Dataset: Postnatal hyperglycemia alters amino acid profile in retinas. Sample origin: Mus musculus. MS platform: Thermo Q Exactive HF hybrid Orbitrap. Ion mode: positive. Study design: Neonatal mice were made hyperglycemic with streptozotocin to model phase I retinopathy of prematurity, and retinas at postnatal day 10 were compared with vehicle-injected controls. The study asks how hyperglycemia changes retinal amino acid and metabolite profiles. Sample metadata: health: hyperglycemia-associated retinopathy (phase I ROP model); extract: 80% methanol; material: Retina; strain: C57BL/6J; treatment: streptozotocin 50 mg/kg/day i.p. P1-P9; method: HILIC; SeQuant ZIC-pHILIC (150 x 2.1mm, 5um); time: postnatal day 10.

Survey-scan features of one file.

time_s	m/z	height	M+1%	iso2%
1501	428.8223	4.3e4	-	-
1501	366.8216	4.2e4	-	-
1503	282.8392	2.0e5	-	-
1503	122.9457	1.6e5	-	-
1503	80.9544	1.1e5	-	-
1503	344.8397	8.7e4	-	-
1503	322.8317	6.0e4	-	-
1503	590.7795	4.5e4	-	-
1503	284.8374	4.4e4	-	-
1504	86.9092	1.0e5	-	-
1504	444.7961	5.4e4	-	-
1504	606.7534	5.2e4	-	-
1504	338.8057	5.0e4	-	-
1504	382.7955	4.5e4	-	-
1504	506.7969	3.7e4	-	-
1507	94.9467	1.1e5	-	-
1511	94.9466	2.2e5	-	-
1514	94.9802	4.0e4	-	-
1517	94.9129	2.4e5	-	-
1517	176.9163	1.8e5	-	-
1517	322.8575	1.3e5	-	-
1517	178.9152	4.2e4	-	-
1517	660.6831	3.6e4	-	-
1518	260.8572	2.1e5	-	-
1518	622.7269	8.9e4	-	-
1518	172.9194	4.1e4	-	-
1520	298.8130	3.4e5	-	-
1520	360.8132	1.9e5	-	-
1520	422.8138	8.6e4	-	-
1520	522.7705	8.4e4	-	-
1520	153.9576	7.0e4	-	-
1520	96.9341	4.6e4	-	-
1520	624.7246	3.9e4	-	-
1520	778.6112	3.6e4	-	-
1521	94.9470	3.1e5	-	-
1521	176.8334	2.6e5	-	-
1521	243.9802	2.0e5	-	-
1521	288.0063	9.2e4	-	-
1521	96.9457	4.9e4	-	-
1521	332.7886	4.5e4	-	-
1521	842.6104	3.3e4	-	-
1522	176.9178	3.5e5	-	-
1522	94.9137	2.6e5	-	-
1522	372.7514	1.2e5	-	-
1522	240.8733	1.1e5	-	-
1522	81.9884	7.7e4	-	-
1522	178.9162	7.4e4	-	-
1522	179.8764	6.7e4	-	-
1522	776.6131	5.3e4	-	-
1522	262.8553	4.2e4	-	-
1522	480.7397	3.7e4	-	-
1523	414.7431	2.9e5	6	44
1523	218.8656	9.9e4	-	-
1523	300.8111	9.3e4	-	-
1523	398.7693	6.4e4	-	-
1523	375.2138	6.3e4	-	-
1523	362.8115	5.8e4	-	-
1523	442.7838	4.8e4	-	-
1523	878.5679	3.9e4	-	-
1523	560.7265	3.7e4	-	-
1523	462.7677	3.5e4	-	-
1525	370.7533	2.6e5	-	-
1525	576.7004	1.5e5	10	47
1525	318.7831	7.4e4	-	-
1525	178.8292	7.0e4	-	-
1525	514.6998	7.0e4	-	-
1525	180.8774	4.5e4	-	-
1525	236.8375	4.4e4	-	-
1525	876.5694	4.0e4	-	-
1526	638.7007	4.1e5	9	51
1526	194.8766	1.6e5	-	-
1526	738.6570	1.5e5	14	59
1526	676.6566	1.3e5	16	56
1526	250.8429	1.1e5	-	-
1526	460.7698	9.5e4	-	-
1526	838.6134	7.3e4	-	-
1526	280.8274	7.0e4	-	-
1526	452.6988	6.7e4	-	-
1526	380.7835	6.5e4	-	-
1526	354.7794	6.1e4	-	-
1526	342.8277	6.1e4	-	-
1526	840.6112	5.4e4	-	-
1526	642.6964	4.5e4	-	-
1526	614.6561	4.3e4	-	-
1526	454.6969	4.1e4	-	-
1526	542.7403	4.0e4	-	-
1526	277.0944	3.8e4	-	-
1527	98.9263	1.4e5	-	-
1527	245.9785	3.8e4	-	-
1529	178.9171	5.1e4	-	-
1530	140.9174	2.4e5	-	-
1530	235.9030	3.9e4	-	-
1531	176.9183	2.3e5	-	-
1535	94.9470	2.3e5	-	-
1536	198.9225	1.1e5	-	-
1536	940.5675	4.4e4	-	-
1536	112.9315	3.7e4	-	-
1540	94.9471	1.5e5	-	-
1549	560.7269	3.6e4	-	-
1551	94.9465	5.2e4	-	-
1559	282.8394	1.2e5	-	-
1559	344.8399	6.1e4	-	-
1559	316.8151	4.3e4	-	-
1562	200.8938	1.9e5	-	-
1562	234.8693	8.7e4	-	-
1563	266.8655	8.5e4	-	-
1563	328.8659	3.8e4	-	-
1565	300.8411	4.8e4	-	-
1569	178.9030	8.0e4	-	-
1570	146.9256	5.4e4	-	-
1573	184.9199	1.6e5	-	-
1573	218.8954	1.2e5	-	-
1573	209.0687	3.6e4	-	-
1574	250.8916	7.4e4	-	-
1581	284.8671	5.9e4	-	-
